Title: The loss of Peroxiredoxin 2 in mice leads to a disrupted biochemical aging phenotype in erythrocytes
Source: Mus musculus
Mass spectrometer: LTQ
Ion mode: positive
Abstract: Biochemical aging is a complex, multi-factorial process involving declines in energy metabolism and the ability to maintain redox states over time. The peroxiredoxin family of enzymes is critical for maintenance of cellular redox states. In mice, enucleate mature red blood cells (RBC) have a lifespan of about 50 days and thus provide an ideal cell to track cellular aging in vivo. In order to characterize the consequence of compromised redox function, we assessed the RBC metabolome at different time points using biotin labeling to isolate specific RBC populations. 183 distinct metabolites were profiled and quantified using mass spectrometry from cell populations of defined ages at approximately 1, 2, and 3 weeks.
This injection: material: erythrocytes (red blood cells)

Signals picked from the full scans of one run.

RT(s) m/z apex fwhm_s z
149 305.1 8.3e3 3 -
150 188.0 4.6e4 3 -
150 162.1 2.4e4 24 -
150 138.2 1.7e4 23 -
150 283.1 1.3e4 3 -
150 315.0 1.1e4 3 -
150 311.1 8.1e3 4 -
150 206.1 4.4e4 2 -
150 183.1 1.7e4 24 -
150 314.1 1.5e4 3 -
150 316.0 9.7e3 3 -
151 160.1 1.7e4 24 -
151 328.2 7.1e3 3 -
151 309.4 6.7e3 3 -
153 225.1 1.2e4 23 -
154 355.2 7.4e3 6 1
154 228.1 2.2e4 6 -
155 198.0 5.3e4 24 -
155 227.2 4.7e4 2 -
155 284.1 3.2e4 2 -
155 214.1 1.8e4 18 -
155 220.0 1.7e4 18 -
155 219.1 1.6e4 4 -
155 258.0 1.5e4 3 -
155 275.0 1.1e4 2 -
155 288.1 9.8e3 4 -
155 237.1 7.5e3 18 -
155 289.1 6.2e3 5 -
155 441.9 7.7e3 3 -
155 250.2 7.4e3 14 -
155 165.0 2.8e4 52 -
156 192.1 3.6e4 2 -
156 172.2 2.5e4 24 -
156 325.3 1.7e4 31 -
156 410.1 1.4e4 2 -
156 360.0 1.3e4 2 -
156 221.1 1.2e4 6 -
156 252.1 8.1e3 6 -
156 190.1 3.3e4 5 -
156 229.0 1.9e4 3 -
156 358.1 9.9e3 1 1
156 585.5 6.3e3 2 -
157 300.9 1.9e4 4 -
157 285.1 1.2e4 6 -
157 331.0 9.8e3 12 -
157 303.1 9.2e3 5 -
157 317.0 8.9e3 2 -
157 274.1 8.0e3 5 -
157 445.0 7.2e3 4 -
157 383.9 3.0e4 3 -
157 453.0 2.8e4 2 -
157 314.9 1.5e4 4 -
157 277.2 1.1e4 4 -
157 569.0 9.3e3 3 -
157 420.0 7.4e3 4 -
157 457.1 5.0e4 2 -
157 318.9 4.5e4 2 1
157 591.0 4.1e4 2 1
157 614.9 3.6e4 1 -
157 609.0 3.5e4 1 1
157 574.8 3.2e4 2 1
157 452.6 3.0e4 2 -
157 774.6 3.0e4 2 -
157 216.1 2.8e4 5 -
157 569.5 2.5e4 2 -
157 433.1 2.3e4 2 1
157 406.7 2.2e4 2 -
157 612.9 1.7e4 3 -
157 616.7 1.6e4 2 -
157 412.9 1.3e4 3 -
157 428.3 1.2e4 3 -
157 388.0 1.1e4 2 -
157 292.1 9.2e3 4 -
157 363.2 8.5e3 2 -
157 310.2 8.4e3 4 -
157 381.3 8.4e3 4 -
157 458.8 8.3e3 2 -
157 481.9 8.0e3 3 -
157 438.1 6.8e3 2 -
157 364.1 6.2e3 2 -
158 315.9 4.9e4 3 -
158 223.1 4.6e4 4 -
158 422.0 4.3e4 2 -
158 244.0 3.1e4 3 -
158 423.1 3.0e4 2 -
158 302.0 2.7e4 4 -
158 458.2 2.7e4 2 -
158 431.1 2.5e4 2 1
158 318.1 2.2e4 3 -
158 454.3 2.0e4 2 -
158 618.9 1.9e4 2 -
158 383.3 1.9e4 2 -
158 435.2 1.3e4 2 1
158 408.0 1.1e4 4 -
158 596.4 9.2e3 2 -
158 336.9 9.0e3 4 -
158 620.7 8.5e3 2 -
158 595.5 8.2e3 2 -
158 388.8 7.0e3 3 -
158 230.1 1.5e4 18 -
158 468.9 7.3e3 4 -
158 276.1 7.1e3 7 -
158 408.8 7.1e3 10 -
158 421.1 7.0e3 4 -
159 329.9 2.6e4 12 -
159 254.1 1.0e4 6 -
159 427.8 6.8e3 4 -
159 439.0 6.5e3 4 -
159 327.1 6.4e3 6 -
159 140.2 2.0e4 2 -
159 271.1 9.8e3 5 -
159 281.0 7.6e3 9 -
159 293.1 6.8e3 9 -
159 192.0 2.1e4 6 -
159 134.2 1.6e4 5 -
159 267.2 8.7e3 3 -
160 268.1 2.6e4 3 -
160 175.0 2.3e4 6 -
160 193.1 1.3e4 6 -
160 410.8 2.2e4 6 -
160 233.3 1.7e4 6 -
160 251.1 1.4e4 5 -
161 121.1 4.1e4 5 -
161 105.1 1.7e4 79 -
161 250.1 9.4e3 4 -
161 713.4 9.1e3 1 -
161 173.0 4.0e4 6 -
161 411.6 3.1e4 15 -
161 333.2 1.9e4 2 1
161 357.2 1.5e4 3 -
161 191.1 1.4e4 6 -
161 220.0 1.3e4 6 -
161 358.1 1.3e4 3 -
161 295.1 1.0e4 8 -
161 249.1 7.3e3 3 -
162 148.2 3.5e4 7 -
162 163.1 2.6e4 6 -
162 258.1 2.0e4 2 -
162 278.2 1.0e4 5 -
162 280.1 9.7e3 6 -
162 120.2 8.8e3 5 -
162 199.0 5.1e4 51 -
162 164.0 3.0e4 5 -
162 426.1 9.5e3 6 -
163 237.1 7.0e3 4 -
163 257.1 6.9e3 5 -
163 209.1 4.0e4 2 -
163 167.0 3.6e4 6 -
163 137.2 1.1e4 7 -
163 299.0 1.0e4 3 -
163 297.1 8.1e3 8 -
163 224.0 3.1e4 14 -
163 156.1 2.9e4 2 -
163 654.0 1.0e4 3 -
164 158.1 2.3e4 7 -
164 232.2 1.9e4 3 -
164 305.9 1.6e4 3 -
164 379.9 1.4e4 3 -
164 383.8 2.9e4 3 -
164 650.9 2.1e4 2 -
164 271.2 2.0e4 7 -
164 412.4 2.0e4 5 -
164 335.9 1.9e4 2 -
164 238.1 1.4e4 3 -
164 849.3 1.3e4 2 -
164 477.6 1.3e4 3 -
164 657.9 1.1e4 3 -
164 492.1 1.0e4 4 -
164 499.9 1.0e4 3 -
164 420.0 1.0e4 2 -
164 655.9 9.8e3 3 -
164 351.1 9.8e3 3 -
164 662.8 8.6e3 3 -
164 465.0 7.5e3 3 -
164 529.0 7.5e3 3 -
164 659.5 6.9e3 3 -
165 595.8 5.2e4 2 1
165 260.0 5.2e4 3 1
165 239.1 5.2e4 2 -
165 593.1 5.2e4 3 -
165 498.0 2.4e4 2 -
165 231.1 2.2e4 14 -
165 423.1 2.1e4 3 -
165 403.9 2.0e4 4 -
165 511.8 1.7e4 2 -
165 333.1 1.6e4 3 -
165 355.3 1.2e4 3 -
165 334.0 1.2e4 4 -
165 383.3 1.2e4 3 1
165 405.4 1.1e4 3 -
165 664.8 1.0e4 1 -
165 416.1 1.0e4 3 -
165 415.0 1.0e4 4 -
165 386.8 8.1e3 3 -
165 367.9 6.7e3 3 -
165 259.6 4.6e4 3 -
165 364.0 2.9e4 2 -
165 240.1 1.7e4 7 -
165 381.2 1.1e4 3 -
165 506.6 8.2e3 3 -
165 331.0 2.8e4 4 -
165 362.1 2.2e4 3 -
165 308.1 1.1e4 4 -
165 500.9 1.1e4 3 1
165 522.9 8.5e3 4 -
165 444.0 6.7e3 8 -
166 362.0 1.3e4 5 -
166 487.1 1.1e4 2 -
166 310.2 1.0e4 4 -
166 536.0 6.7e3 8 -
166 411.4 2.9e4 4 -
166 263.0 1.2e4 2 -
166 292.2 1.1e4 2 -
166 300.1 9.5e3 11 -
166 265.2 7.7e3 9 -
167 290.0 1.5e4 2 -
167 328.2 1.3e4 2 -
167 274.1 3.8e4 2 1
167 329.2 1.0e4 12 -
167 294.1 6.8e3 10 -
167 805.4 6.8e3 3 -
167 188.1 3.7e4 11 -
167 304.0 1.9e4 8 -
167 107.2 1.3e4 47 -
167 108.2 6.2e3 10 -
168 170.1 2.4e4 12 -
168 193.2 1.8e4 10 -
168 419.0 1.3e4 4 -
168 414.1 8.1e3 6 -
168 254.1 7.2e3 11 -
168 252.0 2.0e4 2 -
168 257.1 1.6e4 3 -
168 270.1 1.6e4 2 -
168 459.0 6.6e3 2 -
169 323.3 1.7e4 10 -
169 560.2 1.6e4 2 1
169 318.2 1.1e4 2 -
169 319.3 7.9e3 4 -
169 547.0 7.1e3 3 1
169 369.3 6.3e3 6 -
169 340.2 2.1e4 2 -
169 339.2 1.3e4 2 -
169 341.2 1.0e4 3 -
169 120.2 9.7e3 25 -
170 332.0 9.0e3 9 -
170 307.8 7.9e3 2 -
170 303.3 6.3e3 5 -
170 412.0 3.1e4 7 -
170 258.1 1.2e4 6 -
170 297.1 7.2e3 11 -
171 149.0 4.7e4 48 -
171 393.2 8.1e3 3 -
171 178.1 2.9e4 25 -
171 810.9 8.6e3 5 -
171 458.9 7.9e3 2 1
171 317.4 6.5e3 7 -
171 413.0 1.1e4 6 -
171 309.0 7.0e3 8 -
171 291.1 6.3e3 11 -
172 134.2 1.9e4 23 -
172 121.2 3.5e4 11 -
172 237.1 6.5e3 11 -
173 278.2 1.2e4 4 -
173 346.1 7.3e3 3 -
174 411.2 2.6e4 6 -
174 144.1 1.3e4 27 -
174 336.8 7.6e3 3 -
174 305.1 6.4e3 11 -
175 326.3 6.8e3 9 -
175 364.9 3.6e4 2 1
175 329.8 3.6e4 21 -
175 213.1 1.4e4 11 -
175 364.2 1.4e4 2 -
175 283.1 9.6e3 6 -
175 382.1 8.8e3 2 -
175 322.2 7.1e3 6 -
175 355.2 7.0e3 4 -
176 347.1 2.3e4 3 -
176 348.1 1.5e4 2 1
176 415.3 1.0e4 3 1
176 264.1 7.5e3 6 -
176 236.1 1.2e4 9 -
176 425.8 9.4e3 4 -
176 315.1 8.0e3 3 -
176 407.4 7.0e3 4 -
176 420.2 6.6e3 4 -
177 637.6 3.7e4 2 1
177 305.9 1.5e4 3 -
177 268.1 3.8e4 2 -
177 372.1 2.6e4 3 -
177 376.9 2.0e4 2 -
177 351.8 1.8e4 2 -
177 275.1 1.1e4 2 -
177 636.8 1.1e4 3 -
177 389.7 1.1e4 2 -
177 377.8 1.1e4 2 -
177 590.4 1.0e4 2 -
177 304.9 1.0e4 3 -
177 401.6 9.5e3 4 -
177 383.4 9.1e3 10 -
177 444.0 8.2e3 3 -
177 359.3 7.7e3 3 -
177 319.0 6.3e3 3 -
177 487.7 4.4e4 3 -
177 639.7 3.5e4 2 1
177 266.0 3.5e4 2 -
177 374.9 2.4e4 2 -
177 318.1 1.5e4 2 -
177 412.5 1.5e4 3 -
177 379.8 1.2e4 3 -
177 587.8 1.2e4 2 -
177 341.9 1.2e4 3 -
177 425.0 1.0e4 3 -
177 260.2 9.9e3 2 -
177 609.8 9.4e3 2 -
177 349.9 8.2e3 2 -
177 585.9 8.0e3 3 1
178 131.2 1.7e4 33 -
178 361.6 8.3e3 2 -
178 378.8 6.9e3 4 -
178 433.9 6.4e3 4 -
178 311.2 7.6e3 4 -
179 214.0 4.7e4 3 -
179 216.1 2.5e4 5 -
179 232.1 2.4e4 8 -
179 258.1 1.4e4 7 -
179 406.9 6.6e3 3 -
179 121.1 3.1e4 12 -
179 259.9 1.5e4 8 -
179 453.9 7.4e3 6 -
179 369.3 6.7e3 8 -
179 437.2 6.5e3 2 -
180 411.0 4.5e4 2 -
180 142.1 4.2e4 2 -
180 143.1 2.5e4 26 -
180 225.1 1.3e4 12 -
180 122.2 9.7e3 31 -
180 394.5 5.0e4 3 -
180 340.1 7.2e3 2 -
181 280.1 2.0e4 3 -
181 160.1 1.9e4 32 -
181 191.1 1.7e4 25 -
181 113.2 1.0e4 13 -
182 138.2 1.7e4 13 -
183 347.2 7.1e3 5 -
183 343.0 6.8e3 3 -
183 417.3 2.3e4 12 -
183 295.3 9.0e3 6 -
184 348.1 8.4e3 4 -
184 327.2 6.2e3 3 -
184 412.7 1.2e4 6 -
184 308.1 7.9e3 13 -
184 399.3 6.6e3 2 -
185 251.1 1.5e4 25 -
185 329.2 1.4e4 12 -
185 356.2 6.5e3 2 -
186 303.3 6.9e3 7 -
186 289.1 6.3e3 8 -
186 416.1 1.5e4 2 -
186 418.4 1.3e4 13 -
186 321.2 1.2e4 3 -
186 583.2 1.1e4 3 -
187 286.1 8.8e3 11 -
187 322.2 7.8e3 5 -
187 229.1 1.8e4 5 -
187 584.0 7.9e3 2 -
188 227.0 2.3e4 3 -
188 242.1 1.2e4 11 -
188 326.4 1.1e4 3 -
188 291.2 6.6e3 4 -
188 210.0 4.7e4 23 -
188 226.3 1.7e4 3 -
188 426.1 1.0e4 5 -
188 336.9 9.5e3 3 -
189 411.3 3.7e4 15 -
189 317.2 6.2e3 13 -
189 101.2 1.4e4 3 -
189 311.2 6.6e3 3 -
190 278.2 1.5e4 29 -
190 282.0 1.6e4 2 -
190 583.2 1.5e4 3 -
190 626.1 1.1e4 2 -
190 333.0 9.8e3 3 -
190 461.9 8.6e3 3 -
190 623.8 7.5e3 2 1
190 512.1 7.4e3 2 -
190 255.1 3.2e4 3 -
190 248.1 2.1e4 3 -
190 275.3 2.0e4 3 -
190 306.0 1.2e4 4 -
190 626.9 1.2e4 4 -
190 451.8 1.1e4 2 -
190 364.1 6.5e3 2 -
191 448.4 3.9e4 3 -
191 262.1 3.2e4 3 -
191 264.1 1.4e4 11 -
191 348.1 1.4e4 3 -
191 447.4 7.3e3 2 -
191 351.1 7.2e3 2 -
191 399.3 6.3e3 4 -
